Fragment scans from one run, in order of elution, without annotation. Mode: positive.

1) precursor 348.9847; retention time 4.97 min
[348.989: 100, 333.206: 6, 330.998: 22, 314.220: 4, 314.009: 5, 274.976: 6, 272.976: 10, 254.994: 11, 254.005: 4, 252.994: 10, 177.015: 4, 176.985: 8, 174.991: 9, 98.986: 17]

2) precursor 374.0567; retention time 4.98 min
[358.215: 21, 331.027: 22, 329.002: 43, 328.009: 20, 327.010: 83, 303.221: 19, 294.115: 18, 252.983: 20, 250.998: 30, 178.995: 24, 177.129: 27, 176.992: 21, 174.992: 60, 98.984: 100]

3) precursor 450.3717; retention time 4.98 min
[450.376: 100, 447.740: 5, 409.345: 5, 407.325: 5, 369.209: 5, 348.991: 8, 244.092: 5, 213.237: 6, 212.239: 31, 212.200: 5, 205.163: 6, 201.162: 10, 119.090: 5, 81.068: 5]

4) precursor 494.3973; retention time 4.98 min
[494.403: 100, 492.310: 6, 438.057: 7, 417.242: 6, 387.183: 7, 333.170: 7, 295.025: 7, 265.163: 9, 212.235: 16, 187.139: 8, 175.131: 13, 171.134: 8, 103.074: 7, 80.052: 8]

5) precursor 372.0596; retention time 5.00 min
[355.200: 30, 335.217: 69, 329.006: 77, 327.008: 53, 307.228: 98, 299.031: 26, 289.213: 76, 251.195: 25, 250.995: 43, 211.097: 26, 174.989: 42, 167.106: 100, 167.034: 33, 98.979: 48]

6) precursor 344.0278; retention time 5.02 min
[342.338: 10, 329.006: 43, 327.008: 100, 299.248: 11, 252.991: 12, 251.001: 78, 240.232: 14, 237.165: 10, 226.224: 9, 188.124: 16, 174.991: 54, 106.088: 9, 98.983: 74, 98.123: 9]

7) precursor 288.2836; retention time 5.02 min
[288.282: 100, 270.212: 24, 269.193: 23, 268.264: 23, 227.226: 38, 219.133: 30, 189.124: 28, 187.863: 35, 172.072: 29, 171.071: 30, 163.108: 31, 144.992: 29, 119.082: 32, 89.058: 36]

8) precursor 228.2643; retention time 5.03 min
[228.267: 100, 212.233: 1]

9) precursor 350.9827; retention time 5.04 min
[349.191: 14, 348.989: 100, 333.212: 19, 333.006: 26, 317.209: 28, 315.203: 13, 287.199: 17, 247.171: 13, 245.219: 13, 199.148: 16, 176.985: 14, 160.117: 15, 139.029: 15, 98.983: 25]

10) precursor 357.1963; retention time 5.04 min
[355.243: 50, 355.209: 45, 355.181: 49, 354.968: 84, 340.082: 53, 339.220: 25, 301.251: 54, 258.224: 71, 237.074: 57, 226.219: 47, 215.063: 42, 193.052: 85, 173.133: 100, 102.053: 85]

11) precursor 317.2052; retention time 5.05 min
[317.208: 100, 301.208: 4, 299.200: 7, 273.223: 4, 272.205: 5, 271.204: 20, 253.193: 6, 243.140: 2, 215.141: 11, 209.117: 2, 197.130: 3, 187.147: 3, 163.109: 3, 123.115: 2]

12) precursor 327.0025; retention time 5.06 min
[327.005: 8, 299.065: 4, 287.128: 3, 255.169: 4, 252.991: 13, 251.001: 50, 250.971: 4, 216.017: 5, 176.993: 12, 174.991: 100, 123.116: 5, 121.104: 5, 98.984: 99, 95.087: 4]

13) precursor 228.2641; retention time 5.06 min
[228.266: 100, 209.149: 1, 191.176: 1, 151.053: 1, 128.963: 2]

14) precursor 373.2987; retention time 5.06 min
[357.289: 5, 355.182: 5, 328.998: 6, 327.006: 4, 253.197: 7, 228.220: 5, 227.218: 34, 226.246: 9, 226.216: 100, 191.091: 4, 179.112: 5, 174.993: 4, 148.107: 8, 101.057: 6]

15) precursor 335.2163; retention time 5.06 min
[335.219: 64, 333.203: 11, 318.217: 42, 317.212: 100, 271.207: 78, 247.171: 37, 229.197: 19, 215.143: 23, 202.167: 12, 201.165: 57, 199.145: 15, 169.106: 10, 119.084: 12, 89.061: 27]

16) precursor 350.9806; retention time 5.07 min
[348.991: 100, 335.216: 87, 333.206: 53, 317.216: 49, 307.229: 46, 306.213: 37, 289.222: 39, 287.209: 38, 276.156: 26, 239.252: 28, 201.156: 61, 199.150: 27, 177.087: 24, 100.989: 24]

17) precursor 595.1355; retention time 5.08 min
[593.347: 12, 577.132: 49, 429.114: 34, 386.097: 26, 385.093: 61, 348.988: 18, 311.118: 12, 269.171: 12, 237.075: 42, 228.120: 11, 194.050: 13, 193.048: 100, 149.022: 33, 133.085: 16]

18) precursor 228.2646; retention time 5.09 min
[228.266: 100, 211.177: 7, 159.117: 3, 155.144: 4, 145.063: 2, 137.111: 4, 111.108: 3, 95.084: 3]

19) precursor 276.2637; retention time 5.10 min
[276.266: 100, 185.208: 1, 184.205: 12, 91.053: 4]

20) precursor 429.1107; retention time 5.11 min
[429.113: 100, 427.241: 25, 411.270: 26, 388.149: 25, 379.110: 32, 364.145: 80, 341.134: 25, 323.112: 25, 284.144: 35, 237.127: 29, 228.121: 50, 209.109: 36, 136.924: 28, 135.112: 29]

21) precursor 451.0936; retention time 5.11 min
[451.092: 100, 449.281: 27, 441.294: 45, 412.240: 33, 356.090: 43, 344.195: 33, 288.949: 24, 255.171: 31, 251.123: 26, 247.115: 29, 212.205: 27, 203.035: 31, 153.050: 40, 147.102: 27]

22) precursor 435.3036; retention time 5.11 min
[418.299: 31, 417.307: 19, 401.240: 19, 399.297: 19, 351.207: 34, 343.189: 28, 307.140: 20, 301.146: 18, 284.254: 19, 281.131: 19, 243.972: 20, 228.120: 100, 209.157: 18, 168.113: 21]

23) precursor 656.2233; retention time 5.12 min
[654.390: 28, 612.617: 28, 539.191: 24, 451.094: 46, 397.197: 33, 384.129: 29, 343.072: 23, 299.165: 26, 228.117: 100, 207.068: 26, 133.083: 24, 131.067: 21, 108.073: 23, 89.049: 24]

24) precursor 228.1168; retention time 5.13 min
[228.121: 100, 212.773: 2, 186.952: 1, 170.015: 3]

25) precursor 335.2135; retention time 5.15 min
[335.215: 100, 333.223: 33, 331.209: 59, 318.209: 62, 317.213: 69, 315.191: 44, 289.211: 66, 282.133: 35, 273.220: 94, 272.204: 65, 271.206: 91, 245.226: 36, 201.158: 39, 171.112: 30]

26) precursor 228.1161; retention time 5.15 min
[228.117: 100, 213.191: 10, 205.123: 13, 205.022: 7, 200.084: 7, 173.133: 11, 153.124: 10, 149.128: 6, 139.112: 12, 135.082: 10, 135.026: 7, 125.126: 9, 113.987: 10, 83.085: 9]

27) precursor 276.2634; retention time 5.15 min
[276.267: 100, 274.269: 17, 216.125: 6, 201.858: 2, 199.110: 5, 187.161: 9, 184.196: 6, 141.021: 6, 91.054: 8]

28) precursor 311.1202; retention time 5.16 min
[311.124: 40, 294.192: 11, 293.190: 24, 269.212: 20, 253.295: 25, 249.213: 25, 235.172: 34, 217.118: 28, 161.136: 21, 143.025: 24, 143.009: 41, 135.113: 25, 99.116: 22, 98.984: 100]

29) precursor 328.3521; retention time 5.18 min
[328.356: 100, 326.337: 7, 309.199: 2, 308.227: 2, 257.946: 2, 251.000: 2, 238.146: 3, 226.214: 2, 217.102: 2, 176.988: 2, 175.100: 2, 174.988: 2, 127.089: 3, 98.984: 6]

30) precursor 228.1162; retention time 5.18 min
[228.118: 100, 186.958: 5, 170.058: 8, 147.947: 11, 145.925: 10, 130.094: 11]

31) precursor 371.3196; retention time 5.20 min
[371.325: 16, 269.264: 16, 268.262: 100]

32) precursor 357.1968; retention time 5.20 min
[357.200: 100, 355.244: 6, 340.213: 6, 340.192: 7, 339.244: 4, 339.194: 26, 338.253: 5, 324.228: 4, 319.103: 4, 317.212: 6, 268.220: 3, 228.133: 3, 125.102: 4, 113.076: 3]

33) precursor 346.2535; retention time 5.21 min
[346.256: 43, 344.365: 27, 344.266: 20, 328.210: 20, 323.107: 16, 302.050: 23, 301.175: 22, 253.003: 27, 236.170: 19, 227.103: 22, 226.234: 19, 226.212: 24, 219.105: 17, 188.128: 100]

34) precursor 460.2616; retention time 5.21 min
[460.267: 71, 416.215: 39, 415.210: 100, 281.138: 21, 206.113: 8, 147.060: 9, 135.075: 13, 133.061: 9, 129.056: 8, 121.083: 7, 120.085: 11, 119.085: 76, 103.084: 7, 89.058: 19]

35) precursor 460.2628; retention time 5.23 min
[460.268: 64, 416.213: 34, 415.209: 85, 357.184: 3, 282.136: 4, 281.136: 12, 256.177: 4, 193.915: 4, 177.117: 3, 135.079: 35, 120.088: 8, 119.085: 100, 111.044: 4, 91.053: 4]

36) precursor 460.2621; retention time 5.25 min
[419.185: 7, 416.208: 17, 415.214: 100, 394.135: 8, 270.239: 12, 268.232: 9, 173.074: 7, 135.081: 31, 133.086: 12, 129.054: 13, 120.085: 16, 119.084: 90, 112.121: 7, 85.024: 7]

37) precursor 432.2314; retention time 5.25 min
[416.212: 34, 415.290: 6, 415.211: 100, 414.883: 7, 361.363: 7, 282.146: 9, 281.137: 21, 228.121: 22, 173.127: 12, 135.079: 21, 120.088: 9, 119.132: 6, 119.084: 99, 91.036: 6]

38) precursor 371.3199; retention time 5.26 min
[369.364: 5, 369.321: 6, 369.258: 4, 353.293: 7, 352.161: 4, 311.233: 5, 289.215: 5, 269.263: 14, 268.261: 100, 211.203: 6, 177.161: 6, 167.043: 4, 113.094: 5, 95.088: 5]

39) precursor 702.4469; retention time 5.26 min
[700.857: 8, 581.465: 9, 534.611: 7, 508.270: 8, 503.309: 11, 397.241: 8, 350.111: 7, 302.078: 14, 289.254: 13, 288.255: 100, 227.196: 10, 135.094: 8, 110.034: 9, 106.084: 23]

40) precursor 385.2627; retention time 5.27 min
[383.250: 4, 368.317: 6, 365.291: 5, 343.212: 2, 204.103: 4, 203.102: 32, 185.091: 100, 175.132: 3, 175.106: 9, 126.095: 2, 126.075: 3, 107.087: 3, 106.089: 2, 88.073: 2]

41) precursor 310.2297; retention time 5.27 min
[310.232: 100, 290.210: 12, 275.204: 11, 245.225: 24, 191.111: 16, 143.014: 31, 140.000: 14, 111.115: 16, 109.070: 28, 98.985: 50]

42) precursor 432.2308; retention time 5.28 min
[417.274: 41, 416.208: 38, 415.218: 32, 397.182: 23, 367.162: 21, 340.154: 19, 296.113: 18, 228.120: 100, 215.176: 23, 182.087: 21, 149.134: 19, 119.086: 52, 105.072: 22, 90.060: 21]

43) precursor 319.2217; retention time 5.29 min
[319.224: 100, 317.281: 3, 317.203: 5, 303.239: 4, 301.217: 4, 275.241: 5, 273.221: 30, 271.179: 4, 255.212: 6, 245.194: 5, 171.114: 6, 149.096: 7, 123.114: 5, 97.099: 4]

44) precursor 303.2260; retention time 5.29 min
[301.214: 51, 285.221: 75, 285.197: 43, 268.214: 30, 258.192: 28, 257.221: 100, 219.129: 29, 201.162: 49, 175.151: 38, 149.130: 70, 136.110: 25, 123.115: 50, 120.954: 96, 109.096: 30]

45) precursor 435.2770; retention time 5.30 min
[417.284: 50, 413.153: 53, 321.156: 52, 269.996: 52, 245.132: 60, 228.121: 100, 210.920: 61, 172.980: 49, 151.113: 59, 147.098: 48, 139.048: 48, 133.088: 49, 121.041: 51, 111.080: 54]

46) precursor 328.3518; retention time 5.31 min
[328.355: 100, 326.341: 3, 309.254: 2, 293.205: 1, 269.265: 11, 268.262: 59, 265.788: 1, 211.207: 1, 182.030: 1, 174.988: 2, 142.936: 2, 111.120: 1, 98.984: 4]

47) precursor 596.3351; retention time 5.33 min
[568.259: 13, 517.395: 31, 516.384: 100, 377.194: 9, 347.231: 9, 331.185: 9, 317.214: 11, 285.032: 11, 266.205: 23, 236.177: 10, 161.118: 11, 133.083: 9, 115.118: 10, 89.061: 17]

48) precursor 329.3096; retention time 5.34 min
[329.313: 85, 327.337: 14, 327.260: 4, 309.255: 5, 300.182: 6, 294.218: 5, 277.217: 6, 269.263: 21, 268.259: 100, 229.160: 4, 196.143: 5, 174.992: 11, 107.072: 6, 97.066: 6]

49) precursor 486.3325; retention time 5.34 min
[486.338: 100, 469.209: 1, 380.278: 1, 309.183: 1, 245.229: 2, 245.145: 1, 244.225: 33, 235.150: 1, 228.111: 1, 217.099: 2, 191.137: 1, 180.108: 1, 127.107: 1, 89.062: 1]

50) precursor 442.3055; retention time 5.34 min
[442.310: 100, 439.791: 8, 415.730: 6, 396.174: 12, 379.145: 6, 378.164: 13, 360.146: 9, 357.145: 7, 355.155: 12, 319.124: 18, 175.142: 9, 172.937: 8, 169.080: 6, 133.088: 13]

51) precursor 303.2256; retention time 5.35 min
[303.228: 100, 301.210: 37, 287.207: 15, 285.196: 21, 245.146: 15, 244.227: 37, 212.838: 22, 211.168: 15, 211.143: 14, 193.135: 16, 174.130: 18, 136.109: 75, 125.112: 16, 91.057: 15]

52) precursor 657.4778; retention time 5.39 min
[641.464: 42, 640.460: 100, 622.452: 16, 535.397: 17, 534.399: 37, 491.387: 16, 490.372: 67, 447.349: 20, 446.348: 30, 403.324: 25, 402.317: 65, 359.297: 20, 358.294: 67, 314.268: 26]

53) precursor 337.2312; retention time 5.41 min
[335.227: 35, 320.229: 38, 319.270: 13, 319.228: 100, 302.222: 14, 301.215: 52, 292.234: 12, 291.234: 40, 273.220: 36, 271.206: 20, 255.214: 24, 245.222: 32, 193.120: 32, 109.099: 19]

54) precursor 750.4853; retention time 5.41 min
[750.492: 100, 748.497: 4, 732.542: 3, 730.515: 3, 617.371: 3, 585.882: 3, 339.248: 3, 308.285: 4, 305.153: 7, 282.192: 3, 245.138: 3, 217.100: 3, 133.085: 5, 113.063: 3]

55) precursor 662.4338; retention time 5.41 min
[660.261: 52, 659.183: 59, 509.331: 49, 382.132: 63, 353.230: 66, 325.139: 56, 305.153: 100, 261.130: 49, 247.180: 64, 205.099: 54, 193.049: 59, 139.047: 53, 133.086: 96, 118.093: 65]

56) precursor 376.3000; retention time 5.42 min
[359.219: 5, 317.220: 6, 311.273: 5, 300.704: 7, 295.229: 6, 253.210: 5, 250.986: 5, 245.126: 5, 228.226: 5, 227.221: 18, 226.216: 100, 217.105: 5, 179.124: 7, 113.079: 6]

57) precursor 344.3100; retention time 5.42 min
[342.370: 100, 342.336: 45, 340.280: 26, 317.177: 22, 308.284: 37, 290.276: 18, 278.281: 59, 261.225: 19, 226.222: 47, 201.164: 21, 195.123: 17, 176.126: 17, 120.959: 24, 114.106: 24]

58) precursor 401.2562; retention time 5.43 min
[401.262: 100, 399.278: 10, 385.261: 10, 383.238: 12, 378.161: 8, 360.152: 9, 359.220: 14, 319.126: 16, 270.238: 11, 229.202: 7, 219.101: 11, 210.119: 9, 201.085: 17, 157.098: 7]

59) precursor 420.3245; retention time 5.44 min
[420.330: 62, 383.290: 15, 381.200: 10, 381.165: 11, 379.156: 11, 366.762: 13, 355.275: 10, 339.273: 10, 319.018: 10, 271.242: 12, 227.218: 22, 226.216: 100, 193.920: 11, 133.090: 15]

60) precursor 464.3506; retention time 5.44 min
[464.354: 60, 431.789: 5, 423.050: 6, 420.346: 5, 416.140: 5, 384.307: 6, 318.096: 5, 282.190: 6, 275.108: 6, 270.246: 5, 227.219: 12, 226.215: 100, 215.938: 6, 182.039: 7]

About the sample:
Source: Homo sapiens
Instrument: maXis
Preparation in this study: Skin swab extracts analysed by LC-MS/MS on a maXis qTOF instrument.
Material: skin swab extract
Study: skin swabs
